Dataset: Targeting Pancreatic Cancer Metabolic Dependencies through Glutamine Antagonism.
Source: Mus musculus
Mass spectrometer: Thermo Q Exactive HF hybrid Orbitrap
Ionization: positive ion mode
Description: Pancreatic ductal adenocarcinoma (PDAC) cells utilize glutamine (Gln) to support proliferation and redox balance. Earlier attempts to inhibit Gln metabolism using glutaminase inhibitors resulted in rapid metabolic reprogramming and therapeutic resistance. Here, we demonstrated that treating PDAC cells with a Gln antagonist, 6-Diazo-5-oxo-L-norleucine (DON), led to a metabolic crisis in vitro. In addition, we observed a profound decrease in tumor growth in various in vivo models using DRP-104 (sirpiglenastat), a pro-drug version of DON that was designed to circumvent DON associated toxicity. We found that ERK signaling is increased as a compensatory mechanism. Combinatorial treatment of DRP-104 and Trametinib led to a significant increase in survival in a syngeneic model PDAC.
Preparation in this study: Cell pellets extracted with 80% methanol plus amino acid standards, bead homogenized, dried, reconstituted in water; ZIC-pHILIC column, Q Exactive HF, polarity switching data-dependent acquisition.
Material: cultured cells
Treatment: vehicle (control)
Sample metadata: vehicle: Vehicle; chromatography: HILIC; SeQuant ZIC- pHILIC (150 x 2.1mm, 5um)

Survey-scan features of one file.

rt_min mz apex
12.04 78.0557 2.1e5
12.04 121.9579 2.0e5
12.04 122.0018 2.0e5
12.04 78.0786 1.9e5
12.04 78.0670 1.8e5
12.04 473.1372 1.0e5
12.04 735.5695 8.3e4
12.04 71.0733 6.6e4
12.04 122.0247 5.7e4
12.04 749.6216 5.6e4
12.04 216.8556 3.5e4
12.04 194.1174 3.4e4
12.06 329.1478 2.0e5
12.06 122.0029 2.0e5
12.06 204.0865 1.9e5
12.06 138.0547 1.2e5
12.06 449.0864 9.4e4
12.06 78.0901 8.2e4
12.06 166.0626 7.8e4
12.06 361.0737 6.6e4
12.06 184.2538 6.1e4
12.06 507.1103 5.8e4
12.06 101.0349 5.8e4
12.06 130.9665 5.1e4
12.06 491.1553 4.8e4
12.06 228.2316 4.8e4
12.06 121.9659 4.5e4
12.06 183.3126 4.1e4
12.06 93.8095 4.0e4
12.06 78.0848 3.7e4
12.06 142.0862 3.2e4
12.06 96.0448 2.9e4
12.09 78.0560 1.9e5
12.09 78.0677 1.7e5
12.09 285.1185 1.3e5
12.09 78.0781 1.3e5
12.09 166.0266 7.4e4
12.09 183.3140 7.1e4
12.09 184.8374 6.4e4
12.09 301.1263 6.1e4
12.09 423.0738 5.6e4
12.09 183.0197 5.5e4
12.09 443.0918 5.4e4
12.09 228.0370 5.4e4
12.09 183.6618 4.8e4
12.09 78.0333 4.8e4
12.09 173.1647 4.6e4
12.09 488.1046 3.9e4
12.09 487.7517 3.6e4
12.09 760.6160 3.2e4
12.09 419.3141 3.0e4
12.11 276.1661 1.9e5
12.11 121.9585 1.8e5
12.11 310.1121 1.2e5
12.11 74.0243 1.1e5
12.11 178.0084 8.5e4
12.11 748.6150 7.4e4
12.11 292.1019 7.3e4
12.11 78.0732 7.3e4
12.11 121.9917 6.6e4
12.11 421.1097 6.4e4
12.11 121.9360 6.0e4
12.11 213.1230 5.7e4
12.11 355.2874 5.5e4
12.11 183.3217 5.1e4
12.11 78.0843 4.9e4
12.11 184.4856 4.8e4
12.11 144.0654 4.7e4
12.11 324.0448 4.1e4
12.13 116.0345 1.5e5
12.13 103.9557 1.4e5
12.13 78.0676 1.3e5
12.13 399.1286 8.9e4
12.13 78.0905 7.1e4
12.13 77.0281 6.4e4
12.13 246.0788 4.6e4
12.15 184.1637 2.2e5
12.15 264.0539 8.3e4
12.15 78.0445 7.9e4
12.15 166.0260 7.6e4
12.15 198.0522 7.0e4
12.15 765.1243 7.0e4
12.15 121.0448 6.1e4
12.15 427.1494 5.3e4
12.18 121.9818 2.2e5
12.18 264.0468 2.2e5
12.18 263.0493 2.1e5
12.18 121.9587 1.8e5
12.18 238.0447 1.7e5
12.18 78.0793 1.6e5
12.18 78.0572 1.5e5
12.18 78.0687 1.4e5
12.18 487.9315 1.2e5
12.18 122.0067 1.0e5
12.18 220.0815 1.0e5
12.18 207.0588 9.4e4
12.18 743.1426 8.0e4
12.18 202.9770 7.0e4
12.18 790.6209 6.1e4
12.18 122.0259 5.7e4
12.18 121.9954 5.4e4
12.18 479.2445 5.3e4
12.18 121.9366 4.6e4
12.18 78.0284 3.0e4
12.20 582.0592 1.8e5
12.20 122.0032 1.7e5
12.20 183.5327 1.6e5
12.20 78.0791 1.6e5
12.20 184.6161 1.5e5
12.20 212.1515 1.4e5
12.20 163.1329 7.4e4
12.20 78.0733 6.8e4
12.20 347.0840 6.5e4
12.20 121.9921 5.0e4
12.20 771.1653 4.8e4
12.20 211.4265 3.9e4
12.20 183.0198 3.6e4
12.22 121.9803 2.0e5
12.22 331.1102 1.8e5
12.22 184.0459 1.5e5
12.22 184.1219 8.5e4
12.22 78.0578 8.3e4
12.22 348.0694 7.0e4
12.22 335.0627 5.9e4
12.22 122.0134 4.2e4
12.25 83.0610 1.5e5
12.25 136.0617 1.5e5
12.25 86.0647 7.5e4
12.25 78.0436 5.7e4
12.25 124.0870 5.6e4
12.25 371.3147 5.5e4
12.25 562.0819 4.8e4
12.25 184.0084 4.8e4
12.25 171.1380 4.5e4
12.25 202.1799 4.1e4
12.25 195.1224 4.0e4
12.25 121.9727 3.4e4
12.27 213.0951 2.2e5
12.27 121.9788 2.2e5
12.27 212.0397 1.5e5
12.27 183.9839 1.3e5
12.27 158.1538 1.1e5
12.27 420.3307 5.7e4
12.27 248.1600 4.9e4
12.27 245.0604 4.7e4
12.27 800.6500 4.2e4
12.27 378.0691 4.0e4
12.27 719.5761 3.8e4
12.27 190.1068 3.7e4
12.27 184.8384 3.7e4
12.27 280.2627 3.4e4
12.29 489.1132 2.0e5
12.29 173.0207 1.2e5
12.29 360.1488 1.1e5
12.29 193.1331 4.7e4
12.29 420.1177 4.6e4
12.29 71.0735 3.4e4
12.31 195.0023 8.4e4
12.31 183.5327 7.6e4
12.31 113.0711 6.1e4
12.31 194.1176 4.8e4
12.31 182.1905 3.3e4
12.33 121.9807 1.9e5
12.33 121.9589 1.2e5
12.33 172.1160 9.1e4
12.33 187.1071 4.3e4
12.33 111.0556 4.3e4
12.33 125.1074 3.6e4
12.35 253.0079 1.3e5
12.35 436.0730 1.0e5
12.35 78.0565 9.6e4
12.35 302.0629 5.3e4
12.35 464.0945 4.6e4
12.35 458.0550 4.3e4
12.35 735.5708 3.3e4
12.37 121.9798 1.6e5
12.37 365.1042 1.3e5
12.37 250.0931 1.2e5
12.37 228.1950 7.1e4
12.37 315.0788 6.4e4
12.37 274.9895 6.0e4
12.37 121.9658 5.4e4
12.37 298.0962 4.6e4
12.37 170.1174 3.5e4
12.39 219.0976 1.0e5
12.39 78.0802 9.9e4
12.39 275.0517 6.7e4
12.39 241.1543 4.2e4
12.39 70.0658 3.3e4
12.39 122.0250 3.2e4
12.42 212.0379 1.2e5
12.42 184.1645 1.1e5
12.42 184.6658 1.0e5
12.42 78.0684 9.8e4
12.42 121.9871 5.2e4
12.42 324.0447 5.0e4
12.42 190.1078 3.4e4
12.42 188.0549 3.2e4
12.44 284.0523 1.2e5
12.44 121.9831 1.1e5
12.44 228.0370 6.6e4
12.44 169.0762 3.0e4
12.46 205.0818 2.1e5
12.46 340.0272 2.0e5
12.46 325.0418 7.5e4
12.46 211.9832 4.5e4
12.46 233.0588 3.5e4
12.48 814.6850 9.1e4
12.48 456.1994 8.6e4
12.48 249.1075 7.3e4
12.48 428.1779 5.1e4
12.48 234.0245 4.2e4
12.48 426.9902 4.1e4
12.48 652.0504 4.0e4
12.51 78.0557 9.9e4
12.51 216.0142 9.9e4
12.51 132.0767 8.1e4
12.51 423.1294 5.8e4
12.51 487.9213 5.6e4
12.51 395.1078 5.5e4
12.51 97.0288 5.0e4
12.51 212.8276 4.0e4
12.51 168.0655 3.8e4
12.51 183.4861 3.6e4
12.51 631.0715 3.0e4
12.51 121.9352 3.0e4
12.51 279.1584 3.0e4
12.53 121.9581 1.0e5
12.53 78.0791 8.9e4
12.53 704.5752 3.7e4
12.53 125.0710 3.4e4
12.55 218.1498 1.3e5
12.55 815.6969 8.0e4
12.55 811.6665 3.6e4
12.57 168.0689 1.2e5
12.57 122.0025 8.9e4
12.57 274.0914 5.7e4
12.57 290.0196 5.4e4
12.57 405.0079 5.0e4
12.57 212.8277 4.3e4
12.57 222.0295 4.3e4
12.57 151.0613 3.9e4
12.57 114.0664 3.5e4
12.59 100.0219 1.7e5
12.59 630.0688 1.3e5
12.59 282.0341 1.2e5
12.59 144.0654 8.7e4
12.59 195.0361 7.1e4
12.59 213.1226 5.6e4
12.59 211.3661 4.5e4
12.59 126.0551 4.3e4
12.59 242.0420 3.9e4
12.59 292.1017 3.6e4
12.61 184.0264 9.1e4
12.61 144.0657 7.2e4
12.61 816.7003 4.6e4
12.63 149.0307 1.7e5
12.63 121.9808 1.2e5
12.63 184.1202 8.6e4
12.63 121.9587 8.6e4
12.63 183.9833 6.8e4
12.63 152.0299 6.0e4
12.63 212.7666 3.9e4
12.63 748.2964 3.2e4
12.66 103.0256 2.0e5
12.66 615.1521 1.4e5
12.66 122.0038 8.4e4
12.66 78.0793 8.1e4
12.66 78.0681 6.5e4
12.66 346.0397 6.4e4
12.66 96.0448 5.4e4
12.66 788.6694 4.8e4
12.66 238.0919 4.2e4
12.66 217.1064 4.0e4
12.66 429.0386 3.8e4
12.66 637.1341 3.8e4
12.66 78.0910 3.1e4
12.68 218.0211 2.0e5
12.68 214.0137 1.4e5
12.68 78.0582 7.7e4
12.68 748.6177 7.0e4
12.68 487.9361 6.0e4
12.68 121.9662 6.0e4
12.68 664.1690 3.8e4
12.68 259.0919 3.7e4
12.68 314.0839 3.6e4
12.68 118.0864 3.4e4
12.68 122.0267 3.0e4
12.71 176.9614 2.1e5
12.71 78.0569 7.9e4
12.71 78.0688 7.4e4
12.71 376.0517 7.0e4
12.71 122.0049 6.7e4
12.71 450.0169 5.6e4
12.71 210.9982 4.1e4
12.71 499.1147 3.0e4
12.73 140.0106 1.7e5
12.73 270.9638 1.5e5
12.73 248.9821 1.4e5
12.73 341.0020 3.2e4
12.75 121.9835 8.1e4
12.75 384.9657 7.5e4
12.75 78.0577 6.7e4
12.75 503.1215 4.9e4
12.77 78.0799 5.4e4
12.77 212.2077 4.2e4
12.77 292.9452 3.6e4
12.77 170.0962 3.4e4
12.79 88.0762 1.2e5
12.79 401.0596 3.3e4
12.81 282.1178 1.6e5
12.81 275.1708 1.2e5
12.81 136.0619 8.7e4
12.83 191.0661 1.0e5
12.83 184.1181 9.5e4
12.83 347.1666 3.3e4
12.85 304.0996 1.9e5
12.85 442.1840 4.8e4
12.85 355.2885 3.8e4
12.88 187.0712 2.3e5
12.88 121.9820 6.9e4
12.88 227.0639 4.7e4
12.90 730.2356 9.9e4
12.90 568.1830 7.2e4
12.90 121.9596 6.4e4
12.90 160.1808 4.1e4
12.90 346.0464 3.1e4
12.92 262.1028 1.3e5
12.92 228.0372 3.0e4
12.94 212.0401 9.4e4
12.94 121.9663 6.0e4
12.94 218.1503 3.1e4
12.97 88.0762 1.5e5
12.97 274.9899 1.0e5
12.97 231.0264 7.5e4
12.97 121.9804 5.4e4
12.97 212.0335 3.3e4
12.99 128.9536 2.2e5
12.99 289.1613 9.6e4
12.99 72.0815 8.9e4
12.99 445.1633 7.1e4
12.99 330.9847 7.1e4
12.99 146.1651 4.2e4
12.99 527.1568 3.3e4
12.99 164.0847 3.1e4
12.99 731.2391 3.1e4
12.99 352.9665 3.0e4
13.01 284.0846 3.8e4
13.01 193.0949 3.3e4
13.04 235.0920 9.7e4
13.04 212.1509 9.1e4
13.04 293.0832 4.9e4
13.04 554.1675 3.8e4
13.04 257.0739 3.8e4
13.04 405.1984 3.4e4
13.06 234.1444 1.6e5
13.06 303.1769 1.6e5
13.06 261.1552 1.2e5
13.06 464.0946 4.4e4
13.08 152.0566 7.3e4
13.08 121.9836 5.6e4
13.10 204.1341 8.3e4
13.13 532.1854 7.2e4
13.13 78.0683 5.8e4
13.13 78.0575 5.7e4
13.13 213.0151 4.7e4
13.13 241.0305 3.6e4
13.13 364.0639 3.1e4
13.13 279.6856 3.0e4
13.15 78.0799 5.7e4
13.17 324.0583 1.5e5
13.17 212.1515 1.1e5
13.17 212.0402 8.5e4
13.17 193.1335 4.3e4
13.17 587.0726 3.3e4
13.19 261.0367 1.6e5
13.19 103.9558 1.4e5
13.19 310.0862 1.3e5
13.19 568.1413 1.2e5
13.19 338.0752 7.9e4
13.19 713.1022 6.6e4
13.19 435.0316 6.6e4
13.19 122.0047 6.3e4
13.19 217.0818 6.0e4
13.19 669.1383 5.4e4
13.19 346.0400 5.2e4
13.19 173.0206 4.9e4
13.19 319.1602 4.3e4
13.19 241.1544 4.1e4
13.19 248.0871 3.8e4
13.19 380.1304 3.6e4
13.19 95.0860 3.0e4
13.21 221.0767 1.1e5
13.21 140.0107 8.7e4
13.21 787.6665 8.6e4
13.21 413.0495 8.0e4
13.21 617.0835 6.7e4
13.21 816.7012 4.8e4
13.21 121.9612 3.6e4
13.21 310.0950 3.4e4
